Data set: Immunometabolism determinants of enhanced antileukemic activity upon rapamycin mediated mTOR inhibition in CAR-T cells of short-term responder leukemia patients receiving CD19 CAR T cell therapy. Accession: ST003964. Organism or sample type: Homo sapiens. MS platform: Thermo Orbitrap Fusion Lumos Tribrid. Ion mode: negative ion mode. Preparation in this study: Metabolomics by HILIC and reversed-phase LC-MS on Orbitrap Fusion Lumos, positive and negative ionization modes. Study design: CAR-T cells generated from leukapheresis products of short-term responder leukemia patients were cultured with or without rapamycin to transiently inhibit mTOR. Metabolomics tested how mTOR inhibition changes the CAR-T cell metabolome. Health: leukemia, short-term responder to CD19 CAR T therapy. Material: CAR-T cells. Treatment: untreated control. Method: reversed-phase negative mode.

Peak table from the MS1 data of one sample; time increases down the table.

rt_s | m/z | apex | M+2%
999 | 157.051 | 2.6e5 | -
999 | 521.006 | 7.2e5 | -
999 | 579.027 | 7.2e5 | -
999 | 436.987 | 7.1e5 | -
999 | 477.018 | 7.0e5 | -
999 | 427.003 | 7.0e5 | -
999 | 398.990 | 6.6e5 | -
999 | 375.007 | 6.4e5 | -
999 | 553.012 | 6.2e5 | -
999 | 597.018 | 6.1e5 | -
999 | 511.040 | 5.9e5 | -
999 | 322.977 | 5.8e5 | -
999 | 404.999 | 5.6e5 | -
999 | 446.990 | 5.6e5 | -
999 | 587.014 | 5.2e5 | -
999 | 404.981 | 4.8e5 | -
999 | 444.994 | 4.8e5 | -
999 | 459.027 | 4.8e5 | -
999 | 502.996 | 4.3e5 | -
999 | 414.984 | 4.1e5 | -
999 | 518.989 | 4.0e5 | -
999 | 591.009 | 3.9e5 | -
999 | 563.034 | 3.8e5 | -
999 | 470.989 | 3.7e5 | -
999 | 669.017 | 3.3e5 | -
999 | 729.017 | 3.3e5 | -
999 | 715.036 | 3.1e5 | -
999 | 441.036 | 3.0e5 | -
999 | 547.058 | 2.9e5 | -
999 | 531.047 | 2.9e5 | -
999 | 460.987 | 2.9e5 | -
999 | 456.017 | 2.8e5 | -
999 | 443.033 | 2.8e5 | -
999 | 495.046 | 2.2e5 | -
1000 | 478.996 | 6.5e5 | -
1000 | 434.990 | 6.2e5 | -
1000 | 577.031 | 4.7e5 | -
1000 | 204.989 | 3.8e5 | -
1000 | 285.016 | 2.3e5 | -
1001 | 452.999 | 6.7e5 | -
1001 | 318.982 | 6.7e5 | -
1001 | 420.993 | 6.5e5 | -
1001 | 543.009 | 6.2e5 | -
1001 | 512.999 | 5.5e5 | -
1001 | 480.993 | 5.0e5 | -
1001 | 557.025 | 4.7e5 | -
1001 | 550.996 | 4.5e5 | -
1001 | 711.027 | 3.7e5 | -
1001 | 540.993 | 3.6e5 | -
1001 | 530.989 | 2.9e5 | -
1001 | 372.974 | 2.8e5 | -
1001 | 523.040 | 2.6e5 | -
1001 | 609.018 | 2.5e5 | -
1001 | 334.977 | 2.1e5 | -
1001 | 467.014 | 7.5e5 | -
1001 | 490.996 | 6.6e5 | -
1001 | 569.024 | 6.4e5 | -
1001 | 561.037 | 6.2e5 | -
1001 | 340.985 | 4.7e5 | -
1001 | 585.019 | 4.5e5 | -
1001 | 543.046 | 4.5e5 | -
1001 | 615.008 | 4.2e5 | -
1001 | 206.988 | 3.8e5 | -
1001 | 389.023 | 3.7e5 | -
1001 | 506.990 | 3.6e5 | -
1001 | 426.984 | 3.5e5 | -
1001 | 392.981 | 3.4e5 | -
1001 | 528.993 | 3.4e5 | -
1001 | 154.993 | 3.2e5 | -
1001 | 369.035 | 3.0e5 | -
1001 | 571.022 | 2.9e5 | -
1001 | 379.156 | 2.8e5 | -
1001 | 589.012 | 2.8e5 | -
1001 | 233.004 | 2.7e5 | -
1001 | 474.983 | 2.7e5 | -
1001 | 212.998 | 2.5e5 | -
1002 | 331.001 | 7.3e5 | -
1002 | 601.030 | 5.7e5 | -
1002 | 442.996 | 5.0e5 | -
1002 | 535.002 | 4.5e5 | -
1002 | 562.995 | 3.2e5 | -
1002 | 520.910 | 2.9e5 | -
1002 | 473.043 | 2.0e5 | -
1002 | 517.031 | 5.8e5 | -
1002 | 344.979 | 5.7e5 | -
1002 | 589.031 | 3.7e5 | -
1002 | 609.038 | 3.5e5 | -
1002 | 593.025 | 3.3e5 | -
1002 | 390.984 | 2.7e5 | -
1002 | 208.984 | 2.6e5 | -
1002 | 509.043 | 2.4e5 | -
1003 | 384.935 | 6.6e5 | -
1003 | 517.011 | 6.1e5 | -
1003 | 410.990 | 4.4e5 | -
1003 | 288.992 | 4.4e5 | -
1003 | 316.986 | 4.3e5 | -
1003 | 560.999 | 4.2e5 | -
1003 | 342.983 | 4.0e5 | -
1003 | 743.032 | 3.7e5 | -
1003 | 599.035 | 3.4e5 | -
1003 | 494.990 | 3.4e5 | -
1003 | 605.026 | 3.1e5 | -
1003 | 584.999 | 2.8e5 | -
1003 | 571.041 | 2.5e5 | -
1003 | 200.998 | 2.4e5 | -
1003 | 573.037 | 2.4e5 | -
1003 | 483.045 | 5.8e5 | -
1003 | 533.042 | 5.2e5 | -
1003 | 637.011 | 3.5e5 | -
1003 | 391.020 | 3.4e5 | -
1003 | 693.036 | 2.8e5 | -
1003 | 581.044 | 2.4e5 | -
1004 | 383.189 | 4.1e5 | -
1004 | 526.996 | 4.0e5 | -
1004 | 679.021 | 3.8e5 | -
1004 | 157.051 | 3.2e5 | -
1004 | 521.043 | 2.6e5 | -
1004 | 224.998 | 2.2e5 | -
1005 | 143.071 | 3.0e5 | -
1005 | 639.029 | 2.6e5 | -
1005 | 525.037 | 2.3e5 | -
1005 | 180.973 | 7.1e5 | -
1005 | 223.020 | 2.6e5 | -
1006 | 643.040 | 2.9e5 | -
1006 | 117.019 | 2.6e5 | -
1006 | 493.426 | 3.1e5 | -
1008 | 452.923 | 5.0e5 | -
1008 | 257.103 | 2.2e5 | -
1008 | 329.161 | 1.9e5 | -
1008 | 142.929 | 1.7e5 | -
1008 | 239.060 | 3.7e5 | -
1008 | 171.007 | 2.8e5 | -
1009 | 223.028 | 6.9e5 | -
1009 | 804.197 | 3.8e5 | -
1009 | 165.041 | 3.7e5 | -
1009 | 227.054 | 3.2e5 | -
1009 | 149.010 | 2.4e5 | -
1009 | 113.989 | 2.1e5 | -
1009 | 183.992 | 2.1e5 | -
1009 | 201.077 | 2.1e5 | -
1010 | 245.103 | 3.3e5 | -
1010 | 373.187 | 2.0e5 | -
1010 | 549.525 | 3.5e5 | -
1010 | 271.119 | 2.2e5 | -
1010 | 187.098 | 1.9e5 | -
1010 | 150.056 | 1.7e5 | -
1011 | 803.196 | 3.9e5 | -
1011 | 805.195 | 2.4e5 | -
1011 | 315.145 | 1.9e5 | -
1011 | 403.198 | 1.8e5 | -
1011 | 633.036 | 1.8e5 | -
1011 | 635.016 | 1.5e5 | -
1011 | 443.034 | 1.5e5 | -
1011 | 744.555 | 3.3e5 | -
1011 | 551.015 | 1.8e5 | -
1011 | 317.161 | 1.8e5 | -
1012 | 464.879 | 2.7e5 | -
1013 | 396.891 | 7.3e5 | -
1013 | 398.887 | 3.1e5 | -
1014 | 330.899 | 4.1e5 | -
1014 | 544.822 | 2.1e5 | -
1014 | 478.830 | 3.9e5 | -
1014 | 546.818 | 1.8e5 | -
1015 | 262.912 | 4.4e5 | -
1015 | 136.895 | 1.9e5 | -
1015 | 408.847 | 4.5e5 | -
1015 | 476.834 | 4.5e5 | -
1015 | 104.929 | 3.9e5 | -
1015 | 374.897 | 2.4e5 | -
1015 | 196.922 | 2.1e5 | -
1015 | 442.884 | 1.8e5 | -
1015 | 150.916 | 1.4e5 | -
1016 | 226.966 | 5.2e5 | -
1016 | 130.984 | 3.1e5 | -
1016 | 390.842 | 2.9e5 | -
1016 | 488.790 | 2.4e5 | -
1016 | 130.940 | 1.8e5 | -
1016 | 150.934 | 1.6e5 | -
1016 | 454.841 | 1.5e5 | -
1016 | 543.028 | 1.5e5 | -
1016 | 558.773 | 1.4e5 | -
1016 | 556.778 | 1.4e5 | -
1016 | 332.827 | 1.4e5 | -
1016 | 330.831 | 1.2e5 | -
1016 | 193.927 | 1.2e5 | -
1017 | 306.909 | 7.1e5 | -
1017 | 129.936 | 7.0e5 | -
1017 | 410.843 | 3.7e5 | -
1017 | 148.939 | 3.5e5 | -
1017 | 308.906 | 3.5e5 | -
1017 | 392.838 | 2.8e5 | -
1017 | 490.786 | 2.3e5 | -
1017 | 177.903 | 1.9e5 | -
1017 | 492.782 | 1.5e5 | -
1017 | 626.761 | 1.4e5 | -
1017 | 294.183 | 1.3e5 | -
1017 | 356.892 | 1.2e5 | -
1017 | 414.984 | 1.0e5 | -
1017 | 540.801 | 2.1e5 | -
1017 | 472.813 | 1.8e5 | -
1017 | 693.036 | 1.2e5 | -
1017 | 456.836 | 1.1e5 | -
1017 | 356.924 | 1.1e5 | -
1018 | 288.937 | 4.4e5 | -
1018 | 538.805 | 2.7e5 | -
1018 | 470.817 | 2.5e5 | -
1018 | 351.868 | 1.2e5 | -
1018 | 460.858 | 1.8e5 | -
1018 | 452.845 | 1.7e5 | -
1018 | 615.008 | 1.5e5 | -
1018 | 606.793 | 1.4e5 | -
1018 | 567.008 | 1.0e5 | -
1019 | 458.862 | 4.3e5 | -
1019 | 392.870 | 2.6e5 | -
1019 | 526.849 | 1.8e5 | -
1019 | 520.832 | 1.6e5 | -
1019 | 338.859 | 1.2e5 | -
1019 | 463.040 | 1.0e5 | -
1019 | 304.914 | 7.5e5 | -
1019 | 390.874 | 6.5e5 | -
1019 | 146.961 | 6.1e5 | -
1019 | 324.882 | 5.1e5 | -
1019 | 599.321 | 3.8e5 | -
1019 | 372.901 | 2.5e5 | -
1019 | 844.571 | 2.2e5 | -
1019 | 178.949 | 1.9e5 | -
1019 | 561.018 | 1.5e5 | -
1019 | 337.862 | 1.4e5 | -
1019 | 447.224 | 1.1e5 | -
1019 | 407.192 | 1.1e5 | -
1019 | 326.880 | 1.0e5 | -
1020 | 189.932 | 4.6e5 | -
1020 | 362.875 | 3.7e5 | -
1020 | 310.931 | 3.6e5 | -
1020 | 299.150 | 1.6e5 | -
1020 | 440.889 | 1.5e5 | -
1020 | 829.578 | 1.2e5 | -
1020 | 385.030 | 1.1e5 | -
1020 | 313.165 | 1.1e5 | -
1020 | 239.092 | 1.0e5 | -
1020 | 555.029 | 1.0e5 | -
1020 | 452.411 | 1.8e5 | -
1021 | 319.890 | 1.7e5 | -
1021 | 419.193 | 1.4e5 | -
1021 | 356.979 | 1.1e5 | -
1021 | 375.202 | 9.9e4 | -
1021 | 192.989 | 9.7e4 | -
1022 | 831.595 | 4.5e5 | -
1022 | 145.942 | 2.4e5 | -
1022 | 118.927 | 2.1e5 | -
1022 | 827.564 | 2.0e5 | -
1022 | 431.229 | 1.2e5 | -
1022 | 593.044 | 1.2e5 | -
1022 | 845.574 | 1.1e5 | -
1022 | 521.025 | 9.4e4 | -
1022 | 159.007 | 9.3e4 | -
1022 | 378.918 | 2.6e5 | -
1022 | 776.546 | 2.2e5 | -
1022 | 160.936 | 1.6e5 | -
1022 | 217.108 | 1.3e5 | -
1022 | 200.998 | 8.7e4 | -
1023 | 854.590 | 3.0e5 | -
1023 | 232.932 | 1.6e5 | -
1023 | 246.886 | 1.1e5 | -
1023 | 449.240 | 1.0e5 | -
1023 | 227.054 | 9.4e4 | -
1023 | 328.985 | 9.0e4 | -
1023 | 828.575 | 2.3e5 | -
1023 | 850.560 | 1.8e5 | -
1023 | 275.150 | 1.3e5 | -
1023 | 483.028 | 1.1e5 | -
1023 | 872.563 | 1.1e5 | -
1023 | 266.988 | 1.1e5 | -
1023 | 426.984 | 8.4e4 | -
1024 | 802.560 | 2.4e5 | -
1024 | 164.927 | 1.9e5 | -
1024 | 832.600 | 1.4e5 | -
1024 | 389.182 | 1.1e5 | -
1024 | 826.560 | 3.5e5 | -
1024 | 347.171 | 1.2e5 | -
1024 | 565.049 | 1.2e5 | -
1024 | 199.098 | 1.2e5 | -
1024 | 242.176 | 1.1e5 | -
1024 | 227.093 | 1.0e5 | -
1024 | 333.192 | 1.0e5 | -
1024 | 550.996 | 1.0e5 | -
1024 | 749.576 | 1.0e5 | -
1024 | 359.171 | 1.0e5 | -
1024 | 461.240 | 9.3e4 | -
1024 | 422.990 | 8.7e4 | -
1025 | 257.919 | 1.1e5 | -
1025 | 559.041 | 1.1e5 | -
1025 | 514.997 | 9.2e4 | -
1025 | 577.012 | 8.1e4 | -
1025 | 166.051 | 2.3e5 | -
1025 | 331.176 | 1.3e5 | -
1025 | 229.108 | 1.1e5 | -
1025 | 464.879 | 1.1e5 | -
1026 | 747.566 | 5.6e5 | -
1026 | 387.203 | 1.3e5 | -
1026 | 496.987 | 8.0e4 | -
1027 | 852.575 | 3.6e5 | -
1027 | 313.165 | 1.2e5 | -
1027 | 435.958 | 1.1e5 | -
1027 | 375.166 | 1.1e5 | -
1027 | 223.020 | 9.8e4 | -
1027 | 255.087 | 9.3e4 | -
1027 | 457.031 | 8.7e4 | -
1027 | 118.927 | 1.7e5 | -
1027 | 243.087 | 1.2e5 | -
1027 | 424.987 | 1.1e5 | -
1027 | 367.020 | 1.0e5 | -
1028 | 194.906 | 1.5e5 | -
1028 | 241.072 | 1.1e5 | -
1028 | 599.035 | 8.2e4 | -
1028 | 367.906 | 1.2e5 | -
1029 | 505.266 | 9.7e4 | -
1029 | 328.985 | 8.6e4 | -
1029 | 489.271 | 8.4e4 | -
1030 | 566.346 | 2.2e5 | -
1030 | 299.919 | 2.0e5 | -
1030 | 543.028 | 9.6e4 | -
1030 | 555.029 | 7.9e4 | -
1030 | 410.990 | 7.8e4 | -
1030 | 316.948 | 1.6e5 | -
1030 | 171.066 | 1.3e5 | -
1030 | 184.916 | 1.0e5 | -
1030 | 607.022 | 9.7e4 | -
1030 | 357.016 | 8.5e4 | -
1030 | 615.009 | 7.9e4 | -
1031 | 132.868 | 4.2e5 | -
1031 | 317.124 | 8.3e4 | -
1031 | 477.234 | 8.0e4 | -
1031 | 187.942 | 2.9e5 | -
1031 | 142.897 | 1.3e5 | -
1031 | 627.029 | 1.2e5 | -
1031 | 402.984 | 8.3e4 | -
1031 | 749.575 | 8.2e4 | -
1032 | 187.061 | 1.0e5 | -
1032 | 550.996 | 8.7e4 | -
1032 | 248.080 | 2.1e5 | -
1032 | 136.863 | 1.4e5 | -
1032 | 528.993 | 8.7e4 | -
1032 | 521.025 | 8.0e4 | -
1033 | 309.174 | 1.2e5 | -
1033 | 242.988 | 8.3e4 | -
1033 | 514.997 | 7.7e4 | -
1034 | 134.865 | 2.9e5 | -
1034 | 186.999 | 8.8e4 | -
1034 | 449.239 | 7.7e4 | -
1034 | 175.061 | 1.1e5 | -
1034 | 384.935 | 8.1e4 | -
1035 | 342.983 | 9.4e4 | -
1036 | 540.331 | 1.5e5 | -
1038 | 273.098 | 9.4e4 | -
1038 | 561.019 | 8.3e4 | -
1039 | 204.957 | 1.2e5 | -
1039 | 136.895 | 7.7e4 | -
1039 | 565.049 | 7.8e4 | -
1040 | 213.880 | 7.7e4 | -
1041 | 280.938 | 7.9e4 | -
1043 | 203.937 | 1.1e5 | -
1043 | 180.989 | 8.0e4 | -
1044 | 394.891 | 1.3e5 | -
1046 | 169.834 | 9.0e4 | -
1047 | 230.956 | 3.0e5 | -
1047 | 256.955 | 2.3e5 | -
1047 | 165.019 | 7.8e4 | -
1047 | 326.903 | 1.3e5 | -
1048 | 315.833 | 9.1e4 | -
1049 | 320.887 | 1.2e5 | -
1049 | 187.929 | 1.0e5 | -
1051 | 325.862 | 1.0e5 | -
1051 | 338.859 | 7.8e4 | -
1052 | 258.916 | 1.8e5 | -
1053 | 170.833 | 3.1e5 | -
1053 | 168.836 | 1.9e5 | -
1054 | 335.891 | 1.4e5 | -
1055 | 154.974 | 2.7e5 | -
1055 | 353.896 | 8.5e4 | -
1057 | 309.857 | 1.0e5 | -
1057 | 277.144 | 8.5e4 | -
1058 | 172.831 | 1.6e5 | -
1058 | 172.868 | 1.3e5 | -
1058 | 128.878 | 9.2e4 | -
1060 | 231.871 | 1.5e5 | -
1060 | 375.878 | 1.0e5 | -
1060 | 336.859 | 9.2e4 | -
1061 | 356.831 | 1.3e5 | -
1061 | 424.818 | 1.0e5 | -
1062 | 375.843 | 1.4e5 | -
1063 | 229.874 | 3.9e5 | -
1063 | 275.880 | 2.4e5 | -
1063 | 170.871 | 1.9e5 | -
1065 | 420.841 | 2.2e5 | -
1065 | 126.881 | 1.4e5 | -
1065 | 488.828 | 1.1e5 | -
1065 | 277.876 | 8.8e4 | -
1065 | 257.913 | 2.1e5 | -
1065 | 371.901 | 1.4e5 | -
